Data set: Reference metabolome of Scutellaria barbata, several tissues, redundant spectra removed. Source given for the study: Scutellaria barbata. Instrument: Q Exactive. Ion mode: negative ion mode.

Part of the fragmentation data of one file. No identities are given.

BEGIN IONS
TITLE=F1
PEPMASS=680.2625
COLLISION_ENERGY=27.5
78.0348 2
122.0249 100
369.1819 2
END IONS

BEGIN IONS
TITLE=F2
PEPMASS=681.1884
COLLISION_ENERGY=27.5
78.0112 11
116.0508 11
136.0044 9
171.0455 7
173.0611 11
177.9912 12
182.0614 5
206.0606 7
242.0826 26
243.0659 6
268.0612 14
270.0773 39
271.0604 7
280.0617 5
282.0525 6
307.0491 5
382.1106 9
409.1221 7
410.1035 100
411.1110 53
412.1176 10
681.1874 8
END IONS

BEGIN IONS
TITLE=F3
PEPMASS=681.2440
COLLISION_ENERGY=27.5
59.0138 5
79.9574 3
96.9602 100
114.9341 2
337.1089 2
539.2880 3
595.2446 5
END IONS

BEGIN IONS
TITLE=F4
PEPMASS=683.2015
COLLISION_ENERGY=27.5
59.0139 3
84.9388 3
96.9602 18
98.9559 9
99.9259 22
100.9337 10
115.9210 9
116.9287 100
117.9289 3
119.0503 3
141.9364 3
142.9444 2
184.9181 3
279.0898 3
337.1080 3
579.1878 4
621.2042 4
639.2113 6
683.2012 29
END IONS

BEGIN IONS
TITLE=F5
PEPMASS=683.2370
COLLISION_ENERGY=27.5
96.9602 31
115.9206 3
116.9287 16
120.0092 6
123.0325 5
134.0251 4
135.0333 6
136.0044 4
145.0659 3
151.0278 4
163.9992 4
191.9942 5
192.0303 4
197.0460 4
218.0093 3
240.0667 3
242.0825 49
268.0614 11
270.0773 100
271.0808 3
296.0567 52
683.2360 87
END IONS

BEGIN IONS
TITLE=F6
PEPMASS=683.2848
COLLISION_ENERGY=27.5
59.0141 41
93.8819 28
115.0404 100
117.0560 43
119.9713 27
162.0026 29
289.2335 34
421.8723 32
480.7046 32
END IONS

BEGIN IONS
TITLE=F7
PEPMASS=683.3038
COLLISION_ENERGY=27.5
59.0138 100
103.0151 65
END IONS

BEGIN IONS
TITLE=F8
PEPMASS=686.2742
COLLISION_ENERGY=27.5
61.9884 27
70.0081 19
232.2908 22
233.2711 21
325.1848 24
483.1512 47
542.1660 21
548.6732 22
557.1876 100
611.8264 23
643.2254 45
END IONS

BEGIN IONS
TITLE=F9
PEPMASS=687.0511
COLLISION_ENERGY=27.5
59.0139 100
60.0172 2
61.9884 6
157.0358 5
159.0150 4
174.9927 10
178.9510 4
201.0257 63
202.0272 12
203.0231 11
217.0033 45
218.0060 5
219.0049 3
219.9780 3
220.9966 6
320.9622 5
626.8842 2
END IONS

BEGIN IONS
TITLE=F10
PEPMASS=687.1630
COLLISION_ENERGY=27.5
65.9985 6
98.0249 4
122.0248 4
138.0198 5
139.0279 5
140.0356 24
143.0503 7
150.0204 5
161.0246 13
210.0560 4
226.0511 9
242.0827 11
254.0460 79
255.0506 5
268.0616 5
270.0776 14
280.0254 7
302.0672 31
384.0881 4
398.0661 8
416.0779 100
417.0814 10
END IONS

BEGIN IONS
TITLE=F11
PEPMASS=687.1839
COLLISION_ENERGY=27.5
123.0325 3
134.0251 4
135.0328 6
137.0249 5
138.0198 5
140.0354 7
151.0276 4
161.0246 7
166.0147 9
192.0305 3
242.0824 42
268.0628 4
270.0773 100
271.0807 3
278.0665 7
296.0567 15
302.0672 3
328.0460 4
474.1178 3
525.1503 8
670.1550 5
687.1820 23
END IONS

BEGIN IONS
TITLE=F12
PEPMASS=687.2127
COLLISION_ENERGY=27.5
59.0138 3
94.0664 2
120.9968 100
122.0614 12
285.1249 3
400.1667 2
579.2273 6
623.2161 9
655.2423 10
END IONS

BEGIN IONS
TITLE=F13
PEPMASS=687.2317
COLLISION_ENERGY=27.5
59.0137 5
102.0561 6
136.0041 4
171.0451 9
176.0354 8
204.0307 6
246.0400 5
255.0670 4
268.0618 6
270.0776 5
272.0198 7
334.0716 5
344.0568 4
348.0857 6
362.0674 5
376.0828 100
377.0852 6
394.0934 85
395.0968 5
463.1613 5
495.1903 5
542.1466 13
END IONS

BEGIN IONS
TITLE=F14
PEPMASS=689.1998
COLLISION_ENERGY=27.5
110.0248 4
123.0325 4
123.0450 3
134.0249 5
135.0324 5
136.0039 3
138.0203 3
151.0278 5
151.0401 9
153.0194 23
166.0147 4
192.0304 3
194.0451 11
210.0410 5
212.0564 10
242.0824 38
268.0614 5
270.0772 100
271.0806 5
353.1151 3
465.1305 5
523.1179 4
END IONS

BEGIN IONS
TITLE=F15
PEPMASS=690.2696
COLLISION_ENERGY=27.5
116.9726 62
117.0565 49
121.0292 46
122.0247 100
135.0445 49
384.8238 50
END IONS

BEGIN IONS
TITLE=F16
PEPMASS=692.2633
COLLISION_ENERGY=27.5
78.9583 100
127.0723 71
170.9982 83
255.1619 75
382.1522 82
END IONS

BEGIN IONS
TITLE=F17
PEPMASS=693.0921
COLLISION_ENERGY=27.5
96.9604 11
128.0713 6
133.9564 7
178.2067 7
200.8860 7
269.0457 15
297.0404 98
312.0634 12
327.0876 98
327.1572 16
407.0448 100
613.2808 8
END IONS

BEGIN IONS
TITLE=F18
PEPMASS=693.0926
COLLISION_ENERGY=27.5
86.8642 6
202.9986 5
226.0276 12
269.0461 45
297.0404 94
312.0646 20
315.1729 5
327.0870 100
334.0772 7
358.7093 7
379.0883 10
407.0446 84
577.5808 6
579.3903 6
649.1380 15
END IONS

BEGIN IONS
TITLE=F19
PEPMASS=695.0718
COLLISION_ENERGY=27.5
136.9882 2
152.0119 2
164.9829 6
180.0068 2
255.0300 7
269.0445 3
283.0249 60
284.0289 2
297.0409 2
298.0127 4
298.0480 38
313.0718 100
314.0746 4
393.0298 65
394.0305 2
END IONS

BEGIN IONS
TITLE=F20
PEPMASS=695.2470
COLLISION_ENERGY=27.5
61.9884 100
END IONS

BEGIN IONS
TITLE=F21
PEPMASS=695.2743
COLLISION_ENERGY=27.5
61.9882 100
68.9062 48
118.1211 70
143.1084 63
END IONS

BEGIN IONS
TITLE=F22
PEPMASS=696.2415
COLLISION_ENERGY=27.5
61.9884 100
122.0250 4
END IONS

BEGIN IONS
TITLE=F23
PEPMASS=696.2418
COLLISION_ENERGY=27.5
61.9884 100
END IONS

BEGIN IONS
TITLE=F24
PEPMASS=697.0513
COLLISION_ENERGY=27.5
79.9575 3
110.0010 8
111.0088 2
134.0372 3
135.0453 3
137.9962 5
139.0034 5
153.0196 3
165.9908 13
298.0118 2
300.0278 45
313.0350 3
315.0513 86
316.0553 5
395.0079 100
396.0128 5
439.1044 2
440.1109 2
END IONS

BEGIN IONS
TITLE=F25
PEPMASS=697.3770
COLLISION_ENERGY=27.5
96.9602 71
265.1482 100
266.1509 4
END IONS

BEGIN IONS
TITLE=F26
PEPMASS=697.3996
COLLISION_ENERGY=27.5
96.9602 65
265.1480 100
266.1511 4
END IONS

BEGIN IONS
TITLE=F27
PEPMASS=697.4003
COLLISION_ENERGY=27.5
79.9574 2
96.9602 72
265.1480 100
266.1516 4
END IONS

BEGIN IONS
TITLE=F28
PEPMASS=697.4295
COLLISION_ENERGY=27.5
99.0816 3
171.1028 4
183.1394 4
211.1341 24
229.1445 15
249.0901 7
265.0761 9
267.0917 15
329.2336 100
330.2376 5
367.1885 5
461.2241 4
697.4221 26
END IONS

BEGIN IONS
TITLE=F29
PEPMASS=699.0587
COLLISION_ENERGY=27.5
62.9641 10
78.9591 55
109.0297 7
110.9411 20
126.9362 7
133.0297 19
146.9179 32
154.9307 6
167.0351 8
170.9986 100
191.0355 5
191.0714 4
215.0360 4
217.0511 6
246.9702 57
282.9471 39
309.0776 7
327.0875 28
353.1036 6
371.1139 79
395.1013 4
415.1037 8
END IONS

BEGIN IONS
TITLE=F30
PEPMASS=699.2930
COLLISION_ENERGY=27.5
94.8968 49
121.0295 64
122.0249 100
139.0406 43
201.1138 56
299.8853 59
589.6516 54
END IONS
